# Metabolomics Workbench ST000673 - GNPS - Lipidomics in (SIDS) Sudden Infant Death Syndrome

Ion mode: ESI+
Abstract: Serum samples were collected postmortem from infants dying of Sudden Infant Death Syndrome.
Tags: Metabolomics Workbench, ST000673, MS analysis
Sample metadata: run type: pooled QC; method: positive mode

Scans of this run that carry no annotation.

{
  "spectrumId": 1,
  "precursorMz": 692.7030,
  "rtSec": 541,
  "mass_to_charge": [59.062,88.112,339.285,347.168,347.184,348.184,369.352,403.249,460.310,469.412,577.513,634.645,656.639,657.548,657.576,657.672,674.655,675.640,675.691,686.623,690.574,692.699],
  "i": [5,5,3,4,3,4,6,5,4,2,3,2,2,3,9,2,3,3,2,4,2,100]
}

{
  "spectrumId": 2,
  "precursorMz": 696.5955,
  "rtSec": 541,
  "mass_to_charge": [293.211,311.224,369.352,370.355,397.333,409.333,411.351,423.345,425.361,437.359,439.379,495.445,563.496,577.516,581.542,591.521,660.664,661.606,678.674,679.565,696.602],
  "i": [9,7,69,6,7,3,2,5,3,4,3,2,4,4,16,2,3,7,13,6,100]
}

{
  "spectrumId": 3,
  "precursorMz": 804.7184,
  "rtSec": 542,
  "mass_to_charge": [88.113,184.073,185.075,413.265,414.262,493.420,493.438,495.438,521.453,547.459,573.493,575.503,577.523,587.469,601.518,621.478,621.500,744.643,745.478,751.478,786.618,787.653],
  "i": [66,41,17,23,29,27,21,25,26,11,34,100,11,17,17,23,12,11,57,13,12,65]
}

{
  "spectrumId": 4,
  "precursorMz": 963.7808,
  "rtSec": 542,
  "mass_to_charge": [339.282,599.506,600.499,601.518,602.525,624.511,625.513,626.515,628.540,646.490,647.496,648.506,876.678,905.723,910.739,928.745,945.760,963.771],
  "i": [2,3,3,14,22,2,5,9,3,2,2,3,7,3,2,50,3,100]
}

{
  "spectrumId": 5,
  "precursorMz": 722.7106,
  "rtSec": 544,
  "mass_to_charge": [59.063,369.354,423.350,425.361,437.361,449.362,451.384,463.377,477.391,479.404,521.456,535.467,547.473,561.493,575.496,581.540,589.520,607.569,646.647,704.693,705.601,722.708],
  "i": [16,5,8,24,5,16,3,9,6,3,3,3,3,8,13,3,3,5,4,14,4,100]
}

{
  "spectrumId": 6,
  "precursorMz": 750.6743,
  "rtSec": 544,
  "mass_to_charge": [59.064,88.113,365.309,369.347,369.363,432.336,453.388,469.363,470.378,491.413,575.489,609.544,633.623,709.368,709.400,715.576,715.609,715.707,732.634,733.532,733.643,750.667],
  "i": [1,24,1,3,1,3,3,2,2,1,1,1,2,1,2,2,1,3,1,1,1,100]
}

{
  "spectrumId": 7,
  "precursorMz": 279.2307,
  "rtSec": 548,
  "mass_to_charge": [88.113,98.977,121.026,149.023,158.996,159.034,173.053,201.046,205.086,219.019,219.055,219.088],
  "i": [10,36,4,100,35,19,5,39,12,4,13,5]
}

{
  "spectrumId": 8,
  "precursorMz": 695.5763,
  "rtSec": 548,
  "mass_to_charge": [309.241,327.247,369.352,580.536,695.580],
  "i": [4,9,27,83,100]
}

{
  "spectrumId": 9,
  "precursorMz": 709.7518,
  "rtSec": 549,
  "mass_to_charge": [88.114,149.131,163.144,216.181,234.228,244.210,304.235,305.241,368.344,369.352,370.187,370.355,371.359,372.363,429.363,646.645,672.579,674.583,691.609,691.690,692.702,709.759],
  "i": [7,4,4,4,4,4,7,10,10,48,3,93,100,45,8,6,10,71,4,4,4,15]
}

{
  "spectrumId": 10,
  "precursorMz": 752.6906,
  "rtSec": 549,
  "mass_to_charge": [59.063,74.101,88.113,369.344,523.466,653.661,752.681],
  "i": [3,1,17,1,2,1,100]
}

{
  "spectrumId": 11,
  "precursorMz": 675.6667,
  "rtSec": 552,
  "mass_to_charge": [360.350,640.624,642.285,642.664,658.636,675.661],
  "i": [33,100,4,14,7,9]
}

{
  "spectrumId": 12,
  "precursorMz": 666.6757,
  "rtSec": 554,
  "mass_to_charge": [147.114,161.129,234.231,258.225,266.284,284.291,298.309,311.293,367.334,368.340,369.350,370.353,371.358,382.406,630.643,631.525,648.659,649.583],
  "i": [3,4,3,4,3,5,4,5,5,9,55,100,68,9,4,4,99,41]
}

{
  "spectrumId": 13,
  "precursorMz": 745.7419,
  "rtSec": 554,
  "mass_to_charge": [88.078,88.113,184.073,745.741],
  "i": [7,52,2,100]
}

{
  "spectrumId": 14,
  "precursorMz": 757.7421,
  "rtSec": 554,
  "mass_to_charge": [83.088,100.113,184.075,337.240,338.243,697.587,757.743],
  "i": [2,27,2,6,5,17,100]
}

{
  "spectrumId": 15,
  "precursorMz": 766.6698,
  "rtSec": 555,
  "mass_to_charge": [88.113,100.113,101.109,102.127,184.074,369.350,370.347,371.361,467.362,467.385,494.414,581.542,681.622,707.484,748.661,749.629,766.678],
  "i": [8,2,2,10,2,1,1,1,1,1,1,1,5,1,1,1,100]
}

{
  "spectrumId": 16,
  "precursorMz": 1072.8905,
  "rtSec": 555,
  "mass_to_charge": [279.235,367.336,369.352,391.283,413.272,414.272,647.576,681.612,682.620,1072.886],
  "i": [5,48,100,18,7,8,56,6,27,66]
}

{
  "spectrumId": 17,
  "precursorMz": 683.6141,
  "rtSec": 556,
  "mass_to_charge": [279.232,367.336,368.339,369.352,370.355,648.578,683.623],
  "i": [3,19,25,68,100,42,33]
}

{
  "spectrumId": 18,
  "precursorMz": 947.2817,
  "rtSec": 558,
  "mass_to_charge": [59.063,74.099,887.530,887.600,944.713,947.281],
  "i": [4,1,1,1,1,100]
}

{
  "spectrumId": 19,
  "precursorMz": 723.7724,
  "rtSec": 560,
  "mass_to_charge": [59.064,88.114,340.291,369.352,370.353,424.388,426.399,608.568,618.652,636.664,663.440,664.467,688.628,705.695,706.647,723.768],
  "i": [17,33,1,2,2,2,2,5,2,16,1,1,29,3,4,100]
}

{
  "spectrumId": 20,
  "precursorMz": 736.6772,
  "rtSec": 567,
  "mass_to_charge": [74.098,178.996,184.072,265.245,369.353,370.349,398.387,431.266,431.286,437.348,437.368,439.374,463.381,519.442,549.487,551.505,577.513,683.550,701.555,701.584,719.583,719.628],
  "i": [32,13,20,11,17,22,17,15,16,24,34,35,85,42,24,100,36,11,37,82,18,11]
}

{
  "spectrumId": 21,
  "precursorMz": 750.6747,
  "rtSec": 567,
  "mass_to_charge": [88.114,451.376,453.391,463.377,465.392,477.391,479.410,491.412,493.425,505.426,521.456,535.464,549.485,561.488,563.496,575.498,577.512,591.529,715.654,733.620,750.664],
  "i": [11,4,2,2,1,6,3,2,2,2,2,1,21,2,2,1,1,1,1,1,100]
}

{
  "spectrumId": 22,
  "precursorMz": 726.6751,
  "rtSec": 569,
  "mass_to_charge": [88.113,326.308,439.376,439.389,453.387,467.409,481.423,495.441,509.456,523.471,537.482,543.477,667.498,691.634,691.664,709.656,726.665],
  "i": [10,1,2,1,5,9,10,4,11,4,3,2,1,1,1,1,100]
}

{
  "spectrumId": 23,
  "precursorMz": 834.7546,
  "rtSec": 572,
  "mass_to_charge": [88.113,184.073,521.455,523.472,547.471,549.486,575.502,577.517,603.534,817.688,834.746],
  "i": [30,1,2,1,4,5,25,4,12,2,100]
}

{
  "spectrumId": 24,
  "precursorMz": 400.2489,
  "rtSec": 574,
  "mass_to_charge": [74.100,88.113,271.156,339.959,382.316,383.221,383.235,383.283,383.315,400.251],
  "i": [6,100,11,4,6,4,8,7,3,44]
}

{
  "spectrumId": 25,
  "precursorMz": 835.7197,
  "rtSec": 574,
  "mass_to_charge": [88.113,89.117,184.072,522.467,523.472,524.474,547.469,548.474,549.484,550.488,552.496,561.447,575.505,576.505,577.522,578.517,603.531,604.538,652.603,715.454,776.595,818.697],
  "i": [100,12,10,8,41,58,6,5,9,32,5,4,20,56,18,41,14,31,10,8,41,33]
}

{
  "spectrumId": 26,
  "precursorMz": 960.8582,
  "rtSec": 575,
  "mass_to_charge": [88.113,339.291,613.473,615.498,623.515,625.519,647.498,649.518,925.766,925.790,943.736,943.777],
  "i": [26,4,6,11,3,10,12,100,4,6,21,4]
}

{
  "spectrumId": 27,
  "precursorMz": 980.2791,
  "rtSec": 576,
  "mass_to_charge": [147.068,207.034,221.085,281.050,291.232,295.099,341.016,347.256,355.070,369.120,415.034,429.088,489.058,503.107,651.148,655.493,963.249,963.728,963.805,980.276],
  "i": [1,1,3,8,1,1,4,1,7,1,2,10,1,9,1,2,3,15,1,100]
}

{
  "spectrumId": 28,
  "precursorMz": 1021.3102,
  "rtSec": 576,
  "mass_to_charge": [59.063,102.126,1002.867,1003.882,1021.306],
  "i": [4,1,1,4,100]
}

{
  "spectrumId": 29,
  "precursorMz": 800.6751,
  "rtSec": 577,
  "mass_to_charge": [161.131,184.071,265.254,392.287,501.389,520.442,520.505,527.376,527.410,529.423,577.520,600.491,600.507,782.584,782.669,782.717,782.743,796.662,800.673],
  "i": [1,8,1,1,6,1,1,1,9,2,25,1,2,1,1,1,2,1,100]
}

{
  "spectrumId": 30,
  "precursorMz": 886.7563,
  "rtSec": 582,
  "mass_to_charge": [575.502,577.517,613.482,869.723,886.750],
  "i": [100,6,5,22,70]
}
